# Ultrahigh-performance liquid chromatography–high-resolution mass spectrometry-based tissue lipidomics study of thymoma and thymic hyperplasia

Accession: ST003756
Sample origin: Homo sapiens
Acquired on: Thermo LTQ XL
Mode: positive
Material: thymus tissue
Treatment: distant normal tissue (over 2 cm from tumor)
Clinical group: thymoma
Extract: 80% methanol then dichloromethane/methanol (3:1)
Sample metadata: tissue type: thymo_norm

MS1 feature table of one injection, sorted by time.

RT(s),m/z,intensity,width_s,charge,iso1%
904,974.747,5.1e4,6,1,55
904,816.621,6.1e3,8,-,-
905,885.661,7.3e4,8,1,50
905,837.679,6.8e4,8,1,49
905,827.675,2.5e4,5,2,76
905,203.927,1.4e4,8,-,-
905,604.602,1.4e4,7,1,62
905,1019.637,8.3e3,9,1,51
905,816.796,7.7e3,7,-,-
905,204.178,7.6e3,8,-,-
905,853.652,6.7e3,6,-,-
905,815.460,5.7e3,4,3,233
905,815.969,5.4e3,6,-,-
905,198.707,5.2e3,15,-,-
906,816.660,2.1e4,8,1,31
906,196.818,1.2e4,10,-,-
906,953.646,1.1e4,8,1,57
906,198.701,8.1e3,14,-,-
906,644.592,6.3e3,5,-,-
906,815.442,6.3e3,5,-,-
906,896.709,6.2e3,17,-,-
906,816.888,4.8e3,4,-,-
906,667.670,7.6e4,7,1,34
906,779.795,7.4e4,6,1,43
906,634.648,6.8e4,6,1,30
906,682.596,3.0e4,8,1,37
906,708.611,2.6e4,9,1,36
906,815.641,2.0e4,8,1,54
906,815.529,8.9e3,6,-,-
906,701.569,6.8e3,24,-,-
906,794.796,5.6e3,21,-,-
907,506.528,5.9e4,6,1,28
907,710.628,3.0e4,6,1,45
907,736.643,2.3e4,9,1,47
907,952.814,9.7e3,14,1,71
907,240.268,8.3e3,6,-,-
907,523.554,7.2e3,6,-,-
907,482.952,7.1e3,9,-,-
907,670.608,6.8e3,11,-,-
908,831.824,2.2e4,11,1,63
908,611.643,1.2e4,9,1,61
908,762.658,1.0e4,8,1,52
908,734.627,9.2e3,8,1,41
909,558.559,1.2e4,10,1,43
909,198.703,7.1e3,18,-,-
909,828.643,7.0e3,9,1,47
909,266.284,5.4e3,5,-,-
910,549.570,7.9e4,8,1,27
910,922.767,2.7e4,10,1,55
910,884.731,1.1e4,14,1,59
910,643.632,9.2e3,35,-,-
910,663.673,8.8e3,12,-,-
910,273.493,7.2e3,56,-,-
910,838.705,6.2e3,9,1,50
911,950.799,3.4e4,11,1,61
911,802.630,3.3e4,7,1,48
911,934.286,6.7e3,7,-,-
911,761.646,5.5e3,27,-,-
911,896.751,4.9e3,14,-,-
912,910.746,1.8e4,14,1,58
912,768.669,1.3e4,10,1,56
912,196.819,1.1e4,16,-,-
912,662.642,7.2e3,7,-,-
912,312.016,5.1e3,15,-,-
913,794.685,4.1e4,9,1,44
913,822.715,3.7e4,9,1,54
913,938.778,3.4e4,10,1,51
913,976.813,2.3e4,11,1,59
913,820.699,1.0e4,18,-,-
913,834.675,6.4e3,7,1,61
913,936.286,5.8e3,6,1,54
913,644.636,5.1e3,9,-,-
914,665.689,1.1e4,7,1,44
914,857.751,6.5e3,5,-,-
914,935.288,5.9e3,8,-,-
914,121.123,5.8e3,8,-,-
914,532.520,5.1e3,9,-,-
915,620.632,4.0e4,6,1,31
915,596.596,3.3e4,22,-,-
915,746.627,6.2e3,27,1,42
916,115.122,1.3e4,37,-,-
916,848.731,9.5e3,13,1,69
917,560.575,3.3e4,7,1,29
917,624.627,2.4e4,34,1,41
917,874.650,1.3e4,12,1,51
917,534.558,1.2e4,5,-,-
917,880.758,9.0e3,16,-,-
917,911.730,6.8e3,14,-,-
917,198.699,6.5e3,19,-,-
917,874.745,5.8e3,17,-,-
917,996.867,4.8e3,14,-,-
918,597.599,1.1e4,51,1,27
918,460.268,1.0e4,6,-,-
918,909.792,9.4e3,34,-,-
918,198.696,5.0e3,17,-,-
919,878.742,1.9e4,13,1,51
919,819.824,6.7e3,9,-,-
919,103.869,6.3e3,8,-,-
919,696.611,5.0e3,14,-,-
920,103.645,2.0e4,9,-,-
920,715.584,1.2e4,28,-,-
920,856.713,1.1e4,12,1,60
920,813.682,1.0e4,14,-,-
920,100.530,9.8e3,6,-,-
920,892.782,5.3e3,19,-,-
921,994.861,1.9e4,13,1,72
921,992.845,1.6e4,13,-,-
921,909.712,1.3e4,9,1,55
921,681.684,1.0e4,7,1,53
921,103.756,8.3e3,6,-,-
921,935.727,7.9e3,14,1,71
921,937.745,7.2e3,12,1,48
921,668.653,6.3e3,26,1,55
921,106.535,4.8e3,5,-,-
922,860.731,2.0e4,18,1,50
922,880.713,6.6e3,7,-,-
922,722.627,4.9e3,19,-,-
923,966.829,1.5e4,12,1,62
923,1020.876,1.5e4,13,1,67
923,804.681,9.1e3,7,1,44
923,853.725,6.4e3,17,-,-
923,732.829,5.6e3,9,1,42
923,101.867,5.5e3,10,-,-
924,760.642,1.2e4,26,-,-
924,196.814,1.1e4,4,-,-
924,724.525,9.5e3,7,1,37
924,607.561,9.4e3,6,1,30
924,993.849,9.2e3,14,-,-
924,818.589,8.8e3,9,-,-
924,984.819,6.0e3,24,-,-
924,869.719,5.4e3,9,-,-
924,128.070,5.0e3,48,-,-
925,647.556,1.9e4,8,1,50
926,251.143,1.1e4,120,-,-
926,695.538,8.0e3,8,1,40
926,716.588,6.1e3,28,-,-
927,684.612,3.8e4,12,1,36
927,712.643,3.2e4,10,1,38
927,101.644,1.5e4,11,-,-
927,143.154,8.0e3,16,-,-
927,699.257,6.3e3,5,-,-
927,877.867,5.9e3,9,1,74
927,432.237,5.9e3,6,-,-
927,750.541,5.1e3,11,-,-
927,888.742,4.9e3,9,-,-
928,891.702,6.5e3,13,1,75
928,668.616,6.0e3,9,-,-
928,826.711,5.4e3,10,-,-
928,384.934,5.2e3,51,-,-
929,887.751,4.8e4,13,-,-
929,874.321,1.4e4,10,1,73
929,608.632,1.4e4,6,1,38
929,946.803,4.9e3,29,-,-
930,679.706,2.9e4,6,1,46
930,872.708,1.1e4,9,1,57
930,700.525,9.6e3,10,1,49
930,726.542,7.9e3,8,1,32
931,710.627,3.0e4,13,1,40
931,1177.810,1.4e4,10,1,84
931,846.691,8.6e3,7,1,48
931,151.061,7.2e3,17,-,-
932,912.764,7.7e4,13,1,53
932,764.675,5.9e4,6,1,38
932,736.643,5.3e4,7,1,38
932,738.658,2.3e4,12,1,45
932,859.856,1.2e4,8,1,66
932,134.986,7.0e3,55,-,-
932,774.658,5.2e3,21,1,60
933,807.825,4.0e4,6,1,55
933,294.982,5.2e3,70,-,-
935,145.169,5.7e4,81,-,-
935,100.111,1.3e4,18,-,-
935,676.658,5.3e3,12,1,51
936,980.274,2.8e4,5,1,77
937,695.701,4.7e4,6,1,44
937,699.594,4.0e4,12,1,42
937,744.651,3.7e4,11,1,49
937,788.674,3.4e4,11,1,39
937,762.658,2.6e4,16,1,64
937,790.690,2.5e4,14,1,56
937,632.631,1.3e4,5,1,46
937,966.809,9.3e3,20,1,59
937,850.294,7.1e3,12,-,-
937,902.777,6.2e3,17,1,61
937,869.726,5.0e3,15,-,-
938,725.689,1.5e4,8,1,46
938,796.700,7.2e3,21,1,52
938,672.624,5.2e3,5,-,-
938,622.647,4.9e3,8,-,-
939,665.689,1.7e4,10,1,51
939,294.279,9.3e3,8,-,-
939,577.601,6.7e3,10,1,45
939,680.632,6.2e3,9,1,61
940,560.575,6.4e4,7,1,26
940,534.559,4.3e4,6,1,25
940,864.763,3.3e4,20,1,64
940,268.300,3.1e4,6,1,13
940,830.660,1.4e4,7,1,53
940,639.674,1.3e4,6,1,36
940,196.819,9.7e3,9,-,-
940,937.822,8.1e3,29,-,-
940,551.586,7.9e3,5,-,-
940,824.731,7.8e3,11,1,54
940,586.589,7.7e3,7,-,-
940,986.836,6.3e3,31,-,-
941,863.750,1.6e4,23,-,-
941,836.731,8.7e3,55,1,67
941,855.740,7.5e3,10,-,-
941,838.747,6.7e3,17,-,-
941,988.851,5.8e3,15,1,65
941,128.070,5.6e3,63,-,-
942,842.721,1.8e4,7,-,-
942,724.642,1.3e4,14,-,-
942,698.627,6.8e3,15,1,39
942,850.746,6.2e3,32,-,-
942,921.814,5.5e3,7,-,-
943,814.689,2.7e4,7,-,-
943,963.837,1.4e4,16,1,31
943,936.821,1.2e4,29,-,-
943,196.817,9.3e3,8,-,-
943,881.755,7.0e3,12,-,-
943,981.797,5.9e3,8,-,-
943,1033.793,5.7e3,8,1,82
943,187.126,5.6e3,106,-,-
943,987.837,4.9e3,15,-,-
944,960.820,5.6e4,13,1,57
944,862.747,3.0e4,40,-,-
944,102.092,1.4e4,10,-,-
944,895.733,1.2e4,11,1,69
944,921.749,9.4e3,9,1,53
944,104.982,7.4e3,8,-,-
944,937.745,5.2e3,13,-,-
945,436.341,6.5e4,74,-,-
945,760.861,6.2e3,10,1,50
945,876.762,5.8e3,37,-,-
946,101.868,2.9e4,13,3,15
946,962.836,2.4e4,18,-,-
946,750.658,1.8e4,17,1,43
946,101.979,1.4e4,7,-,-
946,893.718,1.3e4,7,1,52
946,871.735,1.2e4,7,-,-
946,588.605,1.1e4,7,-,-
946,968.825,1.0e4,25,1,60
946,1059.807,8.6e3,13,-,-
946,971.843,6.7e3,14,-,-
946,1007.811,5.4e3,17,1,69
947,103.122,2.6e4,93,-,-
947,840.705,1.1e4,13,-,-
947,652.658,7.0e3,10,1,39
947,198.705,5.5e3,24,-,-
948,868.737,8.8e3,10,-,-
948,725.646,5.6e3,18,-,-
948,150.112,5.3e3,24,-,-
949,752.556,2.0e4,9,1,57
949,1009.791,1.0e4,9,1,57
949,898.752,6.2e3,9,-,-
950,866.721,1.6e4,8,1,50
950,970.840,1.0e4,17,-,-
950,664.658,7.5e3,12,-,-
950,872.737,6.2e3,10,-,-
950,151.061,6.0e3,10,-,-
950,502.290,5.2e3,8,-,-
950,832.713,5.2e3,9,-,-
951,892.738,5.9e4,7,1,63
951,920.768,4.3e4,6,1,56
951,948.339,2.6e4,10,1,83
951,1179.825,8.8e3,12,-,-
951,919.733,8.7e3,12,1,53
951,104.758,7.9e3,10,-,-
951,841.709,7.7e3,15,-,-
951,904.794,7.6e3,21,-,-
951,1035.806,7.0e3,13,1,72
951,158.081,5.9e3,45,-,-
951,878.779,5.3e3,37,1,63
951,803.692,5.0e3,9,-,-
951,895.759,4.8e3,12,-,-
952,102.258,1.3e4,6,-,-
952,102.369,9.1e3,5,-,-
953,942.752,5.7e3,6,1,63
954,728.557,2.9e4,8,1,46
954,1180.829,6.8e3,9,-,-
954,905.797,4.7e3,27,-,-
955,740.675,3.8e4,8,-,-
955,866.779,1.3e4,19,-,-
956,766.690,8.4e4,7,1,40
956,712.643,4.8e4,9,1,50
956,1054.293,1.4e4,6,1,88
956,776.674,1.2e4,17,1,59
956,930.807,6.1e3,19,-,-
956,636.662,5.6e3,8,-,-
957,116.070,3.0e4,141,-,-
957,861.872,2.9e4,7,1,54
957,137.045,2.2e4,82,-,-
957,894.809,1.5e4,19,-,-
957,743.614,6.2e3,14,1,54
957,1085.822,5.2e3,9,1,44
957,178.037,4.8e3,96,-,-
958,769.629,7.3e3,6,1,45
958,795.643,5.4e3,9,-,-
958,923.763,5.2e3,20,-,-
958,842.703,5.2e3,7,1,62
958,834.717,5.2e3,7,-,-
958,835.855,4.8e3,4,-,-
959,878.757,6.4e3,4,-,-
959,757.631,6.3e3,31,1,56
959,874.723,5.1e3,6,-,-
959,887.886,5.0e3,10,1,75
960,130.158,2.0e4,72,-,-
960,897.751,6.8e3,17,-,-
960,1051.874,6.3e3,7,1,48
961,1033.826,1.2e4,10,1,60
961,867.781,9.6e3,17,-,-
961,821.660,8.0e3,7,1,58
962,946.841,7.3e4,14,1,50
962,972.856,8.1e3,22,1,67
962,228.149,6.2e3,41,-,-
962,696.647,5.3e3,18,-,-
963,116.143,5.7e4,97,1,4
963,1061.823,4.7e4,7,1,61
963,895.813,1.0e4,19,-,-
963,121.119,5.3e3,13,-,-
964,196.821,9.9e3,8,-,-
964,840.704,8.9e3,5,-,-
964,678.674,6.7e3,10,1,57
964,921.750,6.1e3,12,-,-
965,918.752,2.4e4,14,-,-
965,1009.827,1.8e4,9,1,55
965,125.107,1.7e4,34,-,-
965,588.606,1.1e4,7,1,43
965,198.705,7.0e3,11,-,-
965,757.751,5.5e3,9,1,42
966,437.344,1.2e4,75,-,-
966,847.675,5.8e3,7,1,51
967,1011.806,1.5e4,8,1,64
967,218.138,5.9e3,75,-,-
968,752.675,5.0e4,14,1,47
968,1037.823,3.7e4,8,1,57
968,880.715,2.1e4,5,1,50
968,828.825,1.9e4,11,1,59
968,726.659,1.7e4,17,1,42
968,196.819,1.1e4,20,-,-
968,908.747,8.4e3,6,1,84
968,873.692,7.3e3,11,1,83
968,1082.833,7.1e3,5,1,65
968,429.331,4.8e3,23,-,-
969,783.768,4.8e4,9,1,52
969,102.533,4.2e4,7,-,-
969,899.707,2.7e4,7,1,46
969,102.645,2.2e4,6,-,-
969,915.680,1.0e4,8,1,64
969,531.349,5.4e3,91,-,-
970,944.768,6.0e4,6,1,61
970,809.783,4.2e4,10,1,42
970,972.799,2.6e4,7,1,57
970,919.755,1.7e4,15,-,-
970,1022.358,1.7e4,9,1,81
970,854.841,1.4e4,11,1,60
970,730.572,8.0e3,8,1,37
970,950.816,6.3e3,5,1,82
970,710.663,5.2e3,8,1,37
970,857.724,4.9e3,11,-,-
971,114.065,7.6e3,52,-,-
971,102.128,6.0e3,10,-,-
971,882.736,5.8e3,10,-,-
971,884.751,5.0e3,33,-,-
972,1128.313,1.3e4,6,1,89
972,802.762,1.1e4,6,1,54
972,1058.832,6.0e3,8,1,73
972,808.725,5.7e3,15,-,-
973,324.216,6.0e4,73,1,15
973,948.856,1.7e4,10,1,64
973,830.721,1.5e4,17,1,58
973,847.820,8.9e3,6,1,55
974,806.721,6.1e4,11,-,-
974,133.105,5.6e3,43,-,-
975,804.706,4.7e4,13,1,43
975,221.060,3.3e4,91,-,-
975,856.737,1.7e4,9,1,63
975,833.739,1.5e4,12,1,25
975,922.841,1.2e4,7,1,61
975,158.964,5.9e3,38,-,-
976,882.752,1.9e4,7,1,58
976,884.770,1.2e4,8,1,70
976,118.122,4.8e3,89,-,-
977,946.783,4.0e4,6,-,-
977,974.813,1.8e4,7,1,75
977,205.085,1.4e4,42,-,-
977,910.784,9.5e3,5,-,-
978,948.799,5.9e4,8,-,-
978,771.645,8.1e3,7,1,63
979,797.661,1.4e4,7,1,56
979,950.805,1.2e4,9,-,-
980,823.676,2.2e4,6,1,49
980,839.649,8.5e3,6,-,-
980,1089.854,5.7e3,8,1,104
981,846.716,6.9e3,6,-,-
981,100.075,5.0e3,74,-,-
982,849.692,2.1e4,7,1,72
982,759.768,1.5e4,8,1,60
982,875.776,1.1e4,9,-,-
